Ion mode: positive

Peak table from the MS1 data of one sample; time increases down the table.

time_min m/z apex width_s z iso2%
17.71 511.508 2.6e1 6 - -
17.72 587.526 6.3e1 3 - -
17.72 579.564 5.7e1 5 - -
17.72 629.575 5.1e1 4 - -
17.72 734.741 3.6e1 4 - -
17.72 541.562 3.0e1 11 - -
17.72 313.240 2.9e1 4 - -
17.72 766.708 2.6e1 4 - -
17.72 519.472 2.5e1 4 - -
17.72 763.535 2.5e1 4 - -
17.72 391.288 1.6e1 4 - -
17.72 567.573 6.4e1 14 - -
17.72 642.596 6.3e1 13 - -
17.72 656.612 5.6e1 5 - -
17.72 645.615 5.5e1 7 - -
17.72 754.740 2.7e1 6 - -
17.73 575.534 5.7e1 6 - -
17.73 510.513 4.4e1 6 - -
17.73 514.546 2.4e1 5 - -
17.73 530.472 2.1e1 7 - -
17.73 750.788 1.0e1 3 - -
17.74 526.528 6.2e1 3 - -
17.74 670.636 5.3e1 4 - -
17.74 663.655 5.1e1 6 - -
17.74 683.635 4.3e1 3 - -
17.74 671.606 4.0e1 4 - -
17.74 744.730 3.3e1 4 - -
17.74 518.469 3.0e1 4 - -
17.74 584.620 2.9e1 5 - -
17.74 506.477 2.6e1 7 - -
17.74 543.453 2.2e1 7 - -
17.75 649.643 5.9e1 8 - -
17.75 587.537 5.4e1 5 - -
17.75 548.511 5.4e1 5 - -
17.75 589.550 5.4e1 4 - -
17.75 560.521 5.0e1 4 - -
17.75 547.499 4.7e1 4 - -
17.75 659.613 4.6e1 8 - -
17.75 561.520 4.4e1 8 - -
17.75 686.670 4.4e1 4 - -
17.75 700.675 4.3e1 5 - -
17.75 583.603 3.6e1 10 - -
17.76 577.547 6.4e1 8 - -
17.76 536.523 6.4e1 4 - -
17.76 581.586 6.2e1 11 - -
17.76 401.297 3.9e1 7 - -
17.76 727.669 2.2e1 3 - -
17.76 768.734 1.7e1 5 - -
17.76 438.392 1.6e1 7 - -
17.77 565.548 6.6e1 11 - -
17.77 658.633 6.3e1 4 - -
17.77 676.669 6.2e1 3 - -
17.77 548.521 5.0e1 7 - -
17.77 702.689 4.7e1 5 - -
17.77 675.645 4.6e1 5 - -
17.77 559.497 4.5e1 4 - -
17.77 505.451 3.1e1 8 - -
17.77 500.525 1.9e1 4 - -
17.77 503.433 1.9e1 5 - -
17.77 261.132 1.3e1 4 - -
17.77 136.026 1.2e1 4 - -
17.78 601.544 5.6e1 4 - -
17.78 716.686 4.6e1 4 - -
17.78 585.502 3.7e1 3 - -
17.78 532.481 3.3e1 2 - -
17.78 406.341 2.8e1 6 - -
17.78 339.349 2.1e1 4 - -
17.78 484.384 1.8e1 4 - -
17.78 637.643 5.1e1 8 - -
17.78 659.626 4.7e1 5 - -
17.78 573.521 4.6e1 4 - -
17.78 698.645 3.4e1 7 - -
17.78 391.292 2.5e1 5 - -
17.79 510.503 4.8e1 16 - -
17.81 484.839 4.3e1 3 - -
17.81 625.660 3.4e1 4 - -
17.82 103.508 5.2e1 2 - -
17.82 178.997 3.4e1 3 - -
17.82 397.818 2.5e1 2 - -
17.83 190.985 5.2e1 4 - -
17.83 103.961 3.8e1 3 - -
17.83 416.784 3.1e1 3 - -
17.83 148.969 2.6e1 3 - -
17.83 224.996 3.2e1 3 - -
17.83 124.958 3.1e1 8 - -
17.84 201.011 6.3e1 4 - -
17.85 169.981 6.4e1 8 - -
17.85 358.816 5.5e1 4 - -
17.85 199.988 2.9e1 4 - -
17.85 434.720 2.6e1 8 - -
17.86 163.990 2.3e1 3 - -
17.87 283.918 3.0e1 3 - -
17.87 446.719 2.7e1 3 - -
17.87 139.471 1.5e1 5 - -
17.87 394.753 1.5e1 4 - -
17.87 455.758 1.0e1 4 - -
17.88 254.917 6.1e1 6 - -
17.88 429.741 2.5e1 5 - -
17.88 314.816 2.3e1 6 - -
17.89 313.821 5.3e1 3 - -
